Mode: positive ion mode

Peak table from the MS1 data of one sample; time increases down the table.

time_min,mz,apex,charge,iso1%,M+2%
18.00,186.422,8.1e0,-,-,-
18.01,109.024,1.4e1,-,-,-
18.01,165.991,1.4e1,-,-,-
18.01,109.524,5.1e0,-,-,-
18.01,247.392,3.0e0,-,-,-
18.02,156.968,3.4e1,-,-,-
18.02,509.728,2.8e1,-,-,-
18.02,180.989,1.7e1,-,-,-
18.02,410.782,1.3e1,-,-,-
18.02,130.008,1.1e1,-,-,-
18.03,566.677,7.7e0,-,-,-
18.03,303.334,3.0e0,-,-,-
18.04,260.882,3.2e1,-,-,-
18.04,184.980,2.1e1,-,-,-
18.04,136.465,1.4e1,-,-,-
18.04,496.703,3.0e0,-,-,-
18.05,112.018,3.0e1,-,-,-
18.05,328.913,7.1e0,-,-,-
18.05,480.723,2.9e1,-,-,-
18.05,137.989,1.1e1,-,-,-
18.05,105.961,8.1e0,-,-,-
18.06,213.889,9.1e0,-,-,-
18.07,597.655,2.1e1,-,-,-
18.07,277.857,7.1e0,-,-,-
18.07,247.965,6.1e0,-,-,-
18.07,601.634,4.1e0,-,-,-
18.07,610.648,4.1e0,-,-,-
18.08,276.894,2.4e1,-,-,-
18.08,131.970,2.1e1,-,-,-
18.08,238.380,1.5e1,-,-,-
18.08,185.920,1.1e1,-,-,-
18.08,213.889,9.1e0,-,-,-
18.08,413.765,6.1e0,-,-,-
18.08,470.811,6.1e0,-,-,-
18.08,135.955,4.6e0,-,-,-
18.09,149.959,2.7e1,-,-,-
18.09,714.558,8.1e0,-,-,-
18.09,523.722,7.2e0,-,-,-
18.10,511.718,6.1e0,-,-,-
18.10,201.001,1.8e1,-,-,-
18.10,124.956,8.1e0,-,-,-
18.10,415.785,5.1e0,-,-,-
18.10,204.968,4.1e0,-,-,-
18.11,160.968,1.0e1,-,-,-
18.12,318.795,3.2e1,-,-,-
18.12,112.020,1.3e1,-,-,-
18.12,129.957,8.1e0,-,-,-
18.13,276.898,3.3e1,-,-,-
18.13,244.877,2.7e1,-,-,-
18.13,165.448,7.1e0,-,-,-
18.13,310.853,6.3e0,-,-,-
18.13,187.973,6.1e0,-,-,-
18.14,509.718,3.1e1,-,-,-
18.14,156.972,2.1e1,-,-,-
18.14,172.954,5.1e0,-,-,-
18.15,111.517,8.1e0,-,-,-
18.15,185.915,7.1e0,-,-,-
18.16,112.015,1.6e1,-,-,-
18.16,108.959,9.1e0,-,-,-
18.16,239.891,5.1e0,-,-,-
18.16,244.871,2.5e1,-,-,-
18.17,671.642,5.1e0,-,-,-
18.18,116.969,7.1e0,-,-,-
18.19,171.996,2.1e1,-,-,-
18.19,217.858,8.5e0,-,-,-
18.20,115.970,3.5e1,-,-,-
18.20,334.792,1.1e1,-,-,-
18.21,112.962,2.9e1,-,-,-
18.21,145.927,1.4e1,-,-,-
18.21,144.976,1.1e1,-,-,-
18.21,219.908,2.0e0,-,-,-
18.21,125.967,9.1e0,-,-,-
18.21,310.846,9.1e0,-,-,-
18.21,376.816,4.5e0,-,-,-
18.22,263.871,3.3e1,-,-,-
18.22,600.678,4.1e0,-,-,-
18.23,118.944,9.1e0,-,-,-
18.24,193.924,1.3e1,-,-,-
18.24,115.316,2.0e0,-,-,-
18.25,415.761,6.5e0,-,-,-
18.26,131.971,1.5e1,-,-,-
18.26,109.970,5.1e0,-,-,-
18.27,201.859,4.1e0,-,-,-
18.27,111.023,2.1e1,-,-,-
18.27,116.949,4.1e0,-,-,-
18.28,140.954,1.6e1,-,-,-
18.28,137.962,9.1e0,-,-,-
18.28,270.887,7.1e0,-,-,-
18.29,112.957,1.8e1,-,-,-
18.29,103.963,6.1e0,-,-,-
18.29,152.955,3.0e0,-,-,-
18.30,101.961,5.1e0,-,-,-
18.30,102.093,4.1e0,-,-,-
18.30,523.673,3.0e0,-,-,-
18.31,276.899,2.5e1,-,-,-
18.31,156.967,1.6e1,-,-,-
18.31,126.971,1.4e1,-,-,-
18.31,155.988,6.1e0,-,-,-
18.31,165.442,3.0e0,-,-,-
18.32,117.939,2.7e1,-,-,-
18.32,108.965,1.3e1,-,-,-
18.32,158.002,1.0e1,-,-,-
18.32,101.941,6.1e0,-,-,-
18.32,140.961,1.3e1,-,-,-
18.32,131.932,8.9e0,-,-,-
18.32,107.954,6.1e0,-,-,-
18.34,187.961,5.1e0,-,-,-
18.35,101.974,6.7e0,-,-,-
18.36,184.983,8.1e0,-,-,-
18.36,185.984,6.1e0,-,-,-
18.38,156.973,1.4e1,-,-,-
18.38,102.014,4.1e0,-,-,-
18.38,391.779,2.0e0,-,-,-
18.38,116.952,4.1e0,-,-,-
18.39,193.926,1.3e1,-,-,-
18.39,129.961,5.1e0,-,-,-
18.39,218.873,4.1e0,-,-,-
18.40,117.936,1.9e1,-,-,-
18.40,163.946,1.1e1,-,-,-
18.40,597.645,4.1e0,-,-,-
18.40,285.906,2.0e0,-,-,-
18.41,107.951,7.1e0,-,-,-
18.41,129.951,6.1e0,-,-,-
18.41,512.826,5.1e0,-,-,-
18.41,116.978,3.0e0,-,-,-
18.42,480.716,6.1e0,-,-,-
18.42,152.965,4.1e0,-,-,-
18.43,102.088,3.0e0,-,-,-
18.45,155.001,1.1e1,-,-,-
18.45,275.882,9.1e0,-,-,-
18.46,114.970,3.1e1,-,-,-
18.46,100.510,9.1e0,-,-,-
18.47,193.920,1.0e1,-,-,-
18.47,187.964,6.1e0,-,-,-
18.47,101.963,6.1e0,-,-,-
18.47,242.894,6.1e0,-,-,-
18.48,159.969,3.0e1,-,-,-
18.49,161.984,2.0e0,-,-,-
18.50,116.975,4.1e0,-,-,-
18.51,145.933,2.9e1,-,-,-
18.51,102.016,6.1e0,-,-,-
18.53,303.888,1.0e1,-,-,-
18.54,154.968,1.5e1,-,-,-
18.54,140.963,8.1e0,-,-,-
18.54,155.970,4.1e0,-,-,-
18.54,111.972,1.4e1,-,-,-
18.54,163.937,1.1e1,-,-,-
18.55,135.943,1.5e1,-,-,-
18.55,398.757,5.1e0,-,-,-
18.55,239.879,2.0e0,-,-,-
18.56,146.939,2.1e1,-,-,-
18.57,186.953,3.6e1,-,-,-
18.59,408.785,1.6e1,-,-,-
18.59,100.935,1.0e1,-,-,-
18.59,304.886,7.1e0,-,-,-
18.60,184.995,8.1e0,-,-,-
18.60,183.987,3.0e0,-,-,-
18.60,124.958,3.0e0,-,-,-
18.60,148.975,2.0e0,-,-,-
18.60,131.975,1.0e1,-,-,-
18.60,107.954,7.7e0,-,-,-
18.60,115.962,6.1e0,-,-,-
18.60,125.967,5.7e0,-,-,-
18.61,135.949,1.7e1,-,-,-
18.62,390.781,2.0e0,-,-,-
18.63,145.933,3.2e1,-,-,-
18.63,182.986,1.5e1,-,-,-
18.63,102.012,4.1e0,-,-,-
18.63,112.951,3.2e0,-,-,-
18.63,256.849,2.0e0,-,-,-
18.64,139.966,3.1e1,-,-,-
18.64,107.959,1.5e1,-,-,-
18.64,195.913,7.8e0,-,-,-
18.64,418.792,2.0e0,-,-,-
18.65,146.935,1.5e1,-,-,-
18.65,101.965,6.1e0,-,-,-
18.65,103.964,4.1e0,-,-,-
18.66,125.962,6.1e0,-,-,-
18.67,115.970,9.1e0,-,-,-
18.67,157.999,8.1e0,-,-,-
18.68,186.956,3.6e1,-,-,-
18.68,156.965,9.1e0,-,-,-
18.68,255.856,3.0e0,-,-,-
18.69,241.879,1.4e1,-,-,-
18.69,304.893,6.1e0,-,-,-
18.69,112.969,5.6e0,-,-,-
18.69,253.847,5.1e0,-,-,-
18.69,451.782,4.1e0,-,-,-
18.69,155.978,3.0e0,-,-,-
18.69,106.995,3.0e0,-,-,-
18.71,193.930,8.1e0,-,-,-
18.71,287.885,7.9e0,-,-,-
18.72,159.966,1.9e1,-,-,-
18.72,131.979,6.1e0,-,-,-
18.73,146.941,1.9e1,-,-,-
18.73,414.754,3.0e0,-,-,-
18.74,145.926,3.1e1,-,-,-
18.75,114.968,1.4e1,-,-,-
18.75,293.848,3.0e0,-,-,-
18.76,126.967,1.1e1,-,-,-
